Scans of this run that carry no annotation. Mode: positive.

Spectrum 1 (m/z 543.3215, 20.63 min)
541.349 2
543.321 100

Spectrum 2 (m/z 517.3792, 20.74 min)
339.291 2
515.326 33
517.378 100

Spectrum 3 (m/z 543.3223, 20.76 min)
117.090 3
175.135 2
265.111 5
313.277 3
475.343 5
497.316 20
498.314 3
541.340 2
543.322 100

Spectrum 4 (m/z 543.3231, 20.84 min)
117.095 1
265.110 2
475.338 2
497.315 8
498.319 3
541.348 1
543.322 100

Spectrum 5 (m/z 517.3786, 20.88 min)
339.295 5
515.325 100
517.377 97

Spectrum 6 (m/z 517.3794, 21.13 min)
515.327 32
517.378 100

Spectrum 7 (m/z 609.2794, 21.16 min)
543.315 2
594.253 2
609.278 100

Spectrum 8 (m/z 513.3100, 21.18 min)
511.214 19
513.310 100

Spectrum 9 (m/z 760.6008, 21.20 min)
184.076 100
185.079 5
760.595 28

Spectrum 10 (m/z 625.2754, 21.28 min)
589.252 5
590.266 3
605.256 4
606.249 4
607.262 10
608.269 4
623.261 9
625.274 100

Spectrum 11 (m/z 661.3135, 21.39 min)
184.075 3
535.244 17
536.253 6
555.248 3
557.227 4
585.218 3
659.254 4
659.449 5
661.312 100

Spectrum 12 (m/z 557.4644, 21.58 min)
117.093 8
161.136 6
191.108 10
279.237 6
303.234 7
355.228 12
521.447 20
522.441 5
539.456 12
555.442 9
557.463 100

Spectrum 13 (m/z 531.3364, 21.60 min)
191.108 100
192.112 13
209.121 14
253.108 70
254.116 5
529.319 4
531.333 10

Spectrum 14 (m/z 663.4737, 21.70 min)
184.078 4
355.228 12
661.455 40
663.473 100

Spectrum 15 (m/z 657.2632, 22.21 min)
117.092 5
175.135 5
570.264 9
597.241 6
598.241 7
639.255 6
655.416 5
657.265 100

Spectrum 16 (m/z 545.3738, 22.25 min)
544.452 3
545.374 100

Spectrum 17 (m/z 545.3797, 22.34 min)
249.153 3
545.372 100

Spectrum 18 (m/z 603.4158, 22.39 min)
601.413 2
603.418 100

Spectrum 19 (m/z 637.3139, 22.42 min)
393.092 5
525.188 13
526.191 3
581.251 100
582.254 31
583.257 5
637.313 83

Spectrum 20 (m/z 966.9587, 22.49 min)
581.254 20
582.252 8
637.312 96
638.318 35
639.318 9
659.295 100
660.301 38
661.305 5
677.306 4
700.330 2

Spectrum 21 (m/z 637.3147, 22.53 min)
337.030 2
393.092 5
525.188 12
526.192 3
581.251 100
582.255 29
583.257 3
637.314 79

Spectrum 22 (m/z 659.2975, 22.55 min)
657.435 1
659.296 100

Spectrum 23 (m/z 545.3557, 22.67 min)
191.108 100
192.111 10
267.123 32
543.365 9

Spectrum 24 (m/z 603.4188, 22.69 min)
601.457 2
603.414 100

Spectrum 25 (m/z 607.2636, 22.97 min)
547.242 8
548.247 6
549.249 1
575.245 1
591.275 1
605.420 4
607.263 100

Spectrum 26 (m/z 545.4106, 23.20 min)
543.360 1
545.408 100

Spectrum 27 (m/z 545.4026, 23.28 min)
543.386 2
545.406 100

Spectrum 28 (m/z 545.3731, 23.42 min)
543.373 2
545.376 100

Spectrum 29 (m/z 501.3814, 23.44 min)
117.092 2
175.138 2
501.382 100

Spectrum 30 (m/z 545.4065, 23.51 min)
544.356 1
545.375 100

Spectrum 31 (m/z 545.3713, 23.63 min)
543.365 2
545.375 100

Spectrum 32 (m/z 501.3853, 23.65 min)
117.092 5
175.135 4
499.356 3
501.384 100

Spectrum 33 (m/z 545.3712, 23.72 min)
543.372 2
545.373 100

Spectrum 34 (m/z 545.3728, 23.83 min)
544.009 2
544.351 2
544.689 2
545.373 100

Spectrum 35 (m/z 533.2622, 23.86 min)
515.254 16
531.336 4
531.393 45
533.263 100

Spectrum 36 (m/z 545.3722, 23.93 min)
543.393 7
545.373 100

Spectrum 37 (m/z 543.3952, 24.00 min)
117.094 1
543.396 100

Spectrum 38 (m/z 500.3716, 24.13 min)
117.092 22
175.135 8
500.372 100

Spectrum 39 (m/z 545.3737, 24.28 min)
543.396 2
545.373 100

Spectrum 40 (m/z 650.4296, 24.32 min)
650.429 100
650.519 4

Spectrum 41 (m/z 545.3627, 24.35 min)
543.391 100

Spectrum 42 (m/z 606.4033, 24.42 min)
604.420 17
606.401 100

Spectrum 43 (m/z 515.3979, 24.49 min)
447.299 7
515.398 100

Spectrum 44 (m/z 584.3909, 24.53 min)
583.397 3
584.389 100
584.891 67

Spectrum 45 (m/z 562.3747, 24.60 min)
561.364 14
561.399 16
562.375 100

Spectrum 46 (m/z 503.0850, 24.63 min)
116.054 48
172.118 100
173.119 9
501.313 4
501.383 68

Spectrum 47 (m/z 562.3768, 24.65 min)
561.399 22
562.376 100

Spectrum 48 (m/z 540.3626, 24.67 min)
157.124 6
540.362 100

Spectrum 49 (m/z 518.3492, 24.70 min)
517.323 6
517.377 36
518.351 100

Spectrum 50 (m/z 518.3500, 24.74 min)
516.327 4
518.350 100

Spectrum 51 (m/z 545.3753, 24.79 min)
543.358 2
545.374 100

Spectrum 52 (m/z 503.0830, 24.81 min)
116.055 10
172.119 32
501.313 24
501.384 100

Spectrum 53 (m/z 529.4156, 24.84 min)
175.135 3
496.336 15
496.832 3
527.434 6
529.418 100

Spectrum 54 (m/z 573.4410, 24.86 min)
505.342 6
573.440 100

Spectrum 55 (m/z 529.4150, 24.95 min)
117.092 4
496.333 3
529.415 100

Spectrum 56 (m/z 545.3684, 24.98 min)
543.357 1
545.374 100

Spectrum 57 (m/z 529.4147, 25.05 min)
175.134 6
527.433 5
529.414 100

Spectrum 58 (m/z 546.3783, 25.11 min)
545.374 100
546.376 30

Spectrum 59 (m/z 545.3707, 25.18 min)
543.357 1
545.374 100

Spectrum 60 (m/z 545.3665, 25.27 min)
543.356 2
545.373 100

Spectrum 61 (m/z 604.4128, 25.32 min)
603.415 100
604.418 39

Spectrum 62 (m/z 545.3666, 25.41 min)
543.358 1
545.372 100

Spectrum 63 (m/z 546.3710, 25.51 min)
545.374 100
546.377 35

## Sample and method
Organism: Desmonostoc sp.
Acquired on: impact
Run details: fraction: BA4; strain: Cc2 (strain 142)
Dataset: Fractionation of strain 142 and 5
Repository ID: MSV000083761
